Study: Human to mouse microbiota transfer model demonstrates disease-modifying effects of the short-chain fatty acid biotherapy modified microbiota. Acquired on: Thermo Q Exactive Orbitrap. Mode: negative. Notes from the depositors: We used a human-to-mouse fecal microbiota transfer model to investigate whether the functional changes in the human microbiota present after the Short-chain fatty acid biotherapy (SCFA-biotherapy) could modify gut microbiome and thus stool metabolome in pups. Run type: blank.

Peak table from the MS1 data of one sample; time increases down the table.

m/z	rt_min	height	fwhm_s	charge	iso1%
396.786	18.76	1.0e5	19	-	-
120.938	18.76	8.8e4	28	-	-
278.870	18.76	8.5e4	23	1	26
516.734	18.76	5.4e4	16	-	-
420.804	18.76	4.6e4	13	-	-
226.886	18.76	4.2e4	49	-	-
196.923	18.76	4.1e4	16	-	-
412.761	18.76	3.3e4	17	-	-
436.779	18.76	3.2e4	16	-	-
238.879	18.78	9.0e4	19	-	-
358.843	18.78	8.2e4	16	-	-
276.847	18.78	7.5e4	28	-	-
98.964	18.78	6.3e4	22	-	-
174.937	18.78	6.1e4	13	-	-
314.878	18.78	4.4e4	17	-	-
538.719	18.78	3.8e4	21	-	-
276.879	18.78	3.6e4	50	-	-
177.933	18.78	3.3e4	40	-	-
162.948	18.78	3.3e4	22	-	-
379.825	18.78	3.0e4	21	-	-
353.833	18.78	2.9e4	43	-	-
137.941	18.80	5.8e4	29	-	-
138.937	18.80	5.7e4	30	-	-
330.841	18.80	5.7e4	17	-	-
218.905	18.80	5.5e4	13	-	-
478.790	18.80	4.5e4	22	-	-
250.900	18.80	4.4e4	82	-	-
472.774	18.80	4.0e4	17	-	-
376.796	18.80	3.5e4	15	-	-
352.822	18.80	3.5e4	12	-	-
232.873	18.81	9.5e4	21	-	-
210.908	18.81	6.8e4	43	-	-
96.955	18.81	5.5e4	4	-	-
494.761	18.81	5.5e4	8	1	45
522.747	18.81	4.8e4	16	-	-
232.884	18.81	4.5e4	14	-	-
514.757	18.81	3.8e4	19	-	-
243.905	18.81	3.4e4	26	-	-
97.959	18.83	7.7e4	23	-	-
230.896	18.83	5.2e4	13	-	-
316.840	18.83	3.9e4	20	-	-
416.786	18.83	3.7e4	26	-	-
257.865	18.83	3.3e4	22	-	-
614.707	18.83	3.0e4	6	-	-
474.772	18.83	2.9e4	13	-	-
360.819	18.84	9.2e4	30	-	-
96.949	18.84	8.1e4	8	-	-
400.812	18.84	6.1e4	31	-	-
291.867	18.84	4.0e4	61	-	-
300.865	18.86	8.3e4	36	-	-
271.872	18.86	4.7e4	13	-	-
196.916	18.86	3.1e4	37	-	-
94.990	18.86	2.9e4	30	-	-
284.878	18.89	3.3e4	49	-	-
372.828	18.89	3.2e4	10	-	-
218.889	18.89	3.0e4	27	-	-
502.753	18.91	3.0e4	22	-	-
178.930	18.93	3.8e4	31	-	-
94.987	18.93	2.9e4	13	-	-
322.888	18.94	4.7e4	109	-	-
96.955	18.96	4.9e4	9	-	-
88.988	18.96	4.4e4	41	-	-
352.839	18.96	4.0e4	66	-	-
117.056	18.96	3.1e4	128	-	-
283.879	18.97	5.4e4	28	-	-
295.873	18.97	3.5e4	10	-	-
422.803	18.97	3.3e4	36	-	-
359.830	18.99	3.6e4	9	-	-
270.876	19.01	3.4e4	51	-	-
364.846	19.05	9.6e4	136	-	-
337.859	19.05	5.6e4	18	-	-
282.897	19.07	8.2e4	99	-	-
298.872	19.07	6.2e4	44	-	-
345.845	19.07	4.7e4	26	-	-
594.739	19.07	2.9e4	4	-	-
94.970	19.09	4.1e4	12	-	-
281.869	19.09	3.8e4	31	-	-
168.050	19.09	3.0e4	36	-	-
486.782	19.10	3.5e4	20	-	-
479.792	19.10	3.4e4	21	-	-
551.757	19.10	2.9e4	15	-	-
612.732	19.12	3.4e4	13	-	-
395.822	19.14	2.9e4	14	-	-
451.810	19.15	3.5e4	28	-	-
94.974	19.15	3.1e4	22	-	-
265.895	19.17	8.0e4	106	-	-
94.987	19.17	3.5e4	9	-	-
268.904	19.17	3.1e4	39	-	-
107.934	19.17	3.0e4	156	-	-
427.807	19.18	3.7e4	32	-	-
309.878	19.20	4.6e4	78	-	-
94.992	19.20	4.0e4	18	-	-
167.932	19.20	3.0e4	24	-	-
377.836	19.22	3.7e4	27	-	-
94.987	19.22	3.4e4	28	-	-
304.860	19.22	3.2e4	58	-	-
285.892	19.22	3.1e4	14	-	-
326.866	19.23	5.5e4	43	-	-
315.869	19.23	4.1e4	33	-	-
370.845	19.23	3.6e4	11	-	-
530.765	19.23	3.5e4	28	-	-
343.858	19.23	3.3e4	11	-	-
329.874	19.25	3.9e4	32	-	-
508.772	19.25	3.2e4	6	-	-
463.817	19.26	3.2e4	24	-	-
310.877	19.28	5.4e4	61	-	-
367.838	19.28	4.1e4	28	-	-
299.882	19.28	3.2e4	32	-	-
313.859	19.28	3.2e4	23	-	-
250.920	19.30	4.3e4	56	-	-
212.914	19.30	3.6e4	165	-	-
273.884	19.31	6.7e4	120	-	-
452.811	19.31	3.5e4	78	-	-
314.858	19.31	3.2e4	16	-	-
314.880	19.31	2.9e4	17	-	-
410.823	19.33	6.1e4	78	-	-
352.894	19.33	5.2e4	109	-	-
436.835	19.33	3.7e4	81	-	-
459.799	19.33	3.1e4	22	-	-
472.804	19.34	3.8e4	97	-	-
317.865	19.34	3.4e4	58	-	-
306.870	19.36	6.5e4	109	-	-
245.900	19.36	5.9e4	154	-	-
356.842	19.36	4.7e4	97	-	-
447.804	19.36	3.9e4	14	-	-
276.893	19.36	3.8e4	119	-	-
636.730	19.36	3.0e4	37	-	-
512.781	19.38	3.3e4	33	-	-
515.328	19.39	1.1e5	65	-	-
409.824	19.39	4.2e4	87	-	-
488.779	19.39	3.0e4	13	-	-
344.851	19.41	9.8e4	213	-	-
140.919	19.41	9.7e4	268	-	-
365.842	19.41	4.0e4	50	-	-
113.036	19.41	3.3e4	96	-	-
312.900	19.43	7.6e4	125	-	-
253.888	19.43	7.4e4	56	-	-
126.905	19.43	5.6e4	160	-	-
464.818	19.43	3.7e4	7	-	-
134.973	19.43	2.9e4	62	-	-
278.881	19.44	3.9e4	144	-	-
387.835	19.46	3.7e4	45	-	-
552.758	19.46	3.4e4	37	-	-
516.791	19.46	3.2e4	41	-	-
146.966	19.47	1.0e5	61	-	-
471.806	19.47	4.5e4	81	-	-
531.255	19.47	4.0e4	47	-	-
312.916	19.47	3.7e4	83	-	-
616.741	19.47	3.4e4	14	-	-
378.851	19.47	2.9e4	9	-	-
488.309	19.49	6.4e4	59	-	-
349.854	19.49	3.7e4	101	-	-
524.786	19.49	3.7e4	14	-	-
94.989	19.49	3.4e4	30	-	-
422.832	19.51	4.1e4	137	-	-
377.836	19.51	4.0e4	15	-	-
400.867	19.51	4.0e4	60	-	-
489.303	19.52	7.5e4	59	-	-
286.922	19.52	5.2e4	121	-	-
352.862	19.52	3.1e4	53	-	-
430.817	19.54	7.7e4	125	-	-
593.744	19.54	3.0e4	7	-	-
624.733	19.54	2.9e4	15	-	-
334.854	19.55	2.9e4	35	-	-
370.865	19.57	6.1e4	98	-	-
289.898	19.57	3.9e4	38	-	-
418.823	19.57	3.5e4	40	-	-
94.974	19.57	3.1e4	10	-	-
416.841	19.57	3.0e4	36	-	-
353.876	19.59	4.0e4	75	-	-
421.833	19.59	3.6e4	47	-	-
490.789	19.59	3.3e4	31	-	-
470.807	19.59	3.2e4	43	-	-
572.752	19.59	3.0e4	40	-	-
379.847	19.60	5.0e4	61	-	-
315.869	19.60	4.6e4	92	-	-
504.793	19.60	4.4e4	111	-	-
376.838	19.60	4.3e4	61	-	-
414.845	19.60	4.1e4	83	-	-
469.797	19.60	3.7e4	74	-	-
741.499	19.60	3.0e4	74	-	-
500.815	19.62	3.8e4	71	-	-
418.866	19.63	3.8e4	117	-	-
544.770	19.63	2.9e4	10	-	-
340.869	19.65	3.3e4	37	-	-
535.783	19.65	3.3e4	14	-	-
401.837	19.67	5.6e4	37	-	-
318.878	19.67	5.1e4	77	-	-
308.882	19.68	7.2e4	83	-	-
444.798	19.68	3.8e4	67	-	-
390.841	19.68	3.7e4	37	-	-
437.808	19.68	3.6e4	15	-	-
536.782	19.70	4.0e4	61	-	-
238.913	19.70	3.9e4	58	-	-
594.745	19.70	3.6e4	12	-	-
386.866	19.70	3.5e4	50	-	-
294.904	19.72	7.6e4	91	-	-
181.959	19.72	4.9e4	263	-	-
221.082	19.72	3.8e4	157	-	-
274.881	19.72	3.7e4	44	-	-
289.901	19.72	3.5e4	7	-	-
361.864	19.73	5.7e4	51	-	-
710.700	19.73	3.0e4	5	-	-
543.771	19.73	3.0e4	26	-	-
228.416	19.73	2.9e4	27	-	-
546.779	19.75	3.0e4	21	-	-
291.895	19.76	5.6e4	59	-	-
371.860	19.76	4.4e4	74	-	-
493.797	19.78	3.6e4	15	-	-
451.811	19.78	3.1e4	23	-	-
94.992	19.78	2.9e4	13	-	-
154.947	19.80	7.1e4	171	-	-
359.851	19.80	5.3e4	63	-	-
369.850	19.80	4.9e4	61	-	-
151.040	19.80	3.6e4	253	-	-
330.871	19.81	1.0e5	151	-	-
351.864	19.81	5.2e4	41	-	-
334.896	19.83	7.4e4	79	-	-
358.855	19.84	7.4e4	108	-	-
306.899	19.84	6.3e4	134	-	-
525.785	19.84	3.0e4	43	-	-
524.787	19.86	3.3e4	13	-	-
187.097	19.88	4.2e4	79	-	-
298.885	19.88	3.6e4	5	-	-
440.815	19.89	3.8e4	52	-	-
532.773	19.89	3.0e4	41	-	-
392.852	19.89	2.9e4	20	-	-
372.856	19.91	4.5e4	98	-	-
552.759	19.91	3.8e4	14	-	-
270.876	19.92	4.2e4	31	-	-
354.872	19.92	3.3e4	21	-	-
149.009	19.94	3.7e4	175	-	-
390.841	19.94	3.5e4	10	-	-
248.911	19.94	3.0e4	8	-	-
514.790	19.96	3.8e4	103	-	-
250.900	19.96	3.1e4	11	-	-
267.908	19.97	3.3e4	68	-	-
480.794	19.97	3.2e4	17	-	-
309.894	19.97	3.0e4	13	-	-
286.892	19.99	6.1e4	41	-	-
760.680	19.99	3.0e4	6	-	-
368.870	20.00	4.1e4	139	-	-
595.751	20.00	3.3e4	19	-	-
482.801	20.00	2.9e4	43	-	-
323.858	20.02	5.1e4	36	-	-
100.973	20.02	4.2e4	25	-	-
94.970	20.02	4.1e4	9	-	-
460.807	20.02	2.9e4	14	-	-
248.413	20.04	3.4e4	132	-	-
535.783	20.04	3.0e4	12	-	-
348.873	20.04	3.0e4	18	-	-
357.855	20.04	2.9e4	16	-	-
335.867	20.05	2.9e4	17	-	-
494.797	20.07	5.3e4	155	-	-
411.836	20.07	4.6e4	143	-	-
418.824	20.09	4.0e4	68	-	-
119.035	20.09	3.4e4	97	-	-
512.782	20.09	3.1e4	8	-	-
199.134	20.09	2.8e4	28	-	-
606.748	20.10	2.9e4	10	-	-
185.106	20.12	3.6e4	101	-	-
255.900	20.15	1.2e5	238	-	-
450.815	20.15	6.0e4	114	-	-
426.812	20.15	4.1e4	12	-	-
380.847	20.15	4.1e4	42	-	-
383.853	20.15	3.8e4	72	-	-
556.777	20.15	3.7e4	63	-	-
286.889	20.17	6.1e4	14	-	-
284.895	20.17	4.2e4	67	-	-
461.809	20.18	4.0e4	109	-	-
333.880	20.20	4.9e4	79	-	-
403.849	20.20	3.9e4	121	-	-
464.817	20.20	3.2e4	55	-	-
413.847	20.20	3.1e4	13	-	-
367.856	20.21	4.3e4	23	-	-
341.868	20.23	6.7e4	80	-	-
419.822	20.23	4.5e4	53	-	-
536.782	20.23	3.9e4	59	-	-
530.765	20.23	3.3e4	57	-	-
507.802	20.23	3.1e4	7	-	-
575.761	20.23	3.0e4	10	-	-
377.836	20.23	2.9e4	18	-	-
546.779	20.23	2.9e4	22	-	-
429.821	20.25	5.5e4	122	-	-
298.884	20.25	4.8e4	19	-	-
379.847	20.25	3.8e4	32	-	-
94.990	20.25	3.5e4	23	-	-
522.778	20.25	3.4e4	54	-	-
90.981	20.25	3.2e4	7	-	-
466.788	20.25	3.1e4	7	-	-
248.910	20.25	3.1e4	26	-	-
111.020	20.25	2.9e4	43	-	-
434.842	20.26	7.8e4	112	-	-
274.895	20.26	4.4e4	114	-	-
342.880	20.26	3.4e4	69	-	-
276.907	20.26	2.9e4	13	-	-
206.938	20.28	5.8e4	161	-	-
458.801	20.28	3.6e4	84	-	-
421.834	20.28	3.4e4	31	-	-
616.743	20.28	3.2e4	11	-	-
100.997	20.28	3.0e4	6	-	-
524.786	20.29	3.5e4	38	-	-
542.772	20.29	3.2e4	12	-	-
329.874	20.29	3.1e4	4	-	-
334.853	20.29	3.0e4	42	-	-
482.801	20.31	3.3e4	15	-	-
532.774	20.31	3.0e4	10	-	-
578.770	20.31	2.9e4	7	-	-
348.855	20.33	4.6e4	47	-	-
304.860	20.33	3.1e4	38	-	-
562.759	20.33	2.9e4	9	-	-
317.882	20.34	4.5e4	172	-	-
283.881	20.34	3.1e4	42	-	-
298.872	20.34	2.9e4	9	-	-
574.759	20.36	3.9e4	49	-	-
596.751	20.36	2.9e4	22	-	-
338.859	20.38	8.6e4	158	-	-
303.861	20.38	4.3e4	136	-	-
513.790	20.38	3.8e4	23	-	-
618.748	20.38	2.9e4	11	-	-
202.072	20.38	2.9e4	6	-	-
248.927	20.39	5.0e4	56	-	-
376.838	20.39	3.7e4	29	-	-
500.815	20.39	2.9e4	9	-	-
561.755	20.39	2.9e4	8	-	-
543.771	20.39	2.9e4	14	-	-
94.992	20.41	4.5e4	25	-	-
389.845	20.41	3.3e4	42	-	-
708.702	20.41	3.3e4	9	-	-
282.883	20.42	3.1e4	16	-	-
350.868	20.46	1.1e5	114	-	-
259.919	20.46	3.9e4	111	-	-
276.907	20.46	3.5e4	35	-	-
544.775	20.46	3.0e4	10	-	-
300.894	20.47	7.4e4	87	-	-
182.955	20.47	5.2e4	256	-	-
564.765	20.47	3.7e4	50	-	-
656.724	20.47	3.4e4	13	-	-
511.782	20.49	3.4e4	88	-	-
377.836	20.49	3.2e4	13	-	-
442.825	20.50	4.5e4	249	-	-
391.840	20.50	4.4e4	115	-	-
398.827	20.50	3.3e4	40	-	-
490.789	20.50	3.1e4	14	-	-
441.814	20.52	3.5e4	22	-	-
295.874	20.54	5.6e4	77	-	-
495.806	20.54	3.7e4	36	-	-
276.880	20.57	2.9e4	68	-	-
320.897	20.60	4.0e4	259	-	-
616.743	20.60	3.5e4	9	-	-
298.386	20.60	3.2e4	29	-	-
282.883	20.60	3.0e4	54	-	-
486.810	20.62	3.0e4	24	-	-
348.873	20.63	3.4e4	18	-	-
386.836	20.65	4.0e4	50	-	-
433.826	20.65	3.9e4	36	-	-
358.829	20.65	3.4e4	83	-	-
267.908	20.65	3.3e4	64	-	-
586.756	20.65	3.0e4	18	-	-
545.777	20.65	2.9e4	28	-	-
546.776	20.66	3.4e4	9	-	-
353.834	20.66	3.0e4	9	-	-
554.766	20.68	4.0e4	9	-	-
483.799	20.68	3.9e4	68	-	-
127.040	20.68	2.9e4	112	-	-
400.840	20.70	5.9e4	116	-	-
638.734	20.70	3.8e4	19	-	-
386.867	20.70	3.0e4	25	-	-
310.877	20.71	3.3e4	8	-	-
427.810	20.71	2.9e4	19	-	-
431.827	20.73	3.8e4	30	-	-
90.961	20.73	3.1e4	25	-	-
228.915	20.73	3.0e4	68	-	-
248.911	20.73	3.0e4	10	-	-
471.807	20.74	3.6e4	11	-	-
576.762	20.74	3.0e4	13	-	-
469.796	20.74	3.0e4	16	-	-
525.785	20.76	4.1e4	55	-	-
392.852	20.76	4.0e4	100	-	-
688.708	20.76	3.1e4	13	-	-
542.771	20.78	3.4e4	44	-	-
530.765	20.78	3.3e4	29	-	-
521.779	20.78	3.0e4	14	-	-
373.830	20.78	3.0e4	10	-	-
265.910	20.78	2.9e4	28	-	-
290.893	20.81	6.0e4	210	-	-
453.822	20.81	4.1e4	72	-	-
614.739	20.81	3.1e4	10	-	-
305.873	20.82	8.4e4	253	-	-
492.798	20.82	3.6e4	76	-	-
438.808	20.82	3.1e4	28	-	-
626.740	20.82	3.0e4	15	-	-
412.850	20.84	5.9e4	229	-	-
510.776	20.84	3.9e4	68	-	-
379.846	20.84	3.3e4	6	-	-
503.795	20.86	3.8e4	123	-	-
667.716	20.86	3.0e4	7	-	-
565.763	20.86	3.0e4	8	-	-
458.801	20.87	4.2e4	121	-	-
313.860	20.89	3.7e4	28	-	-
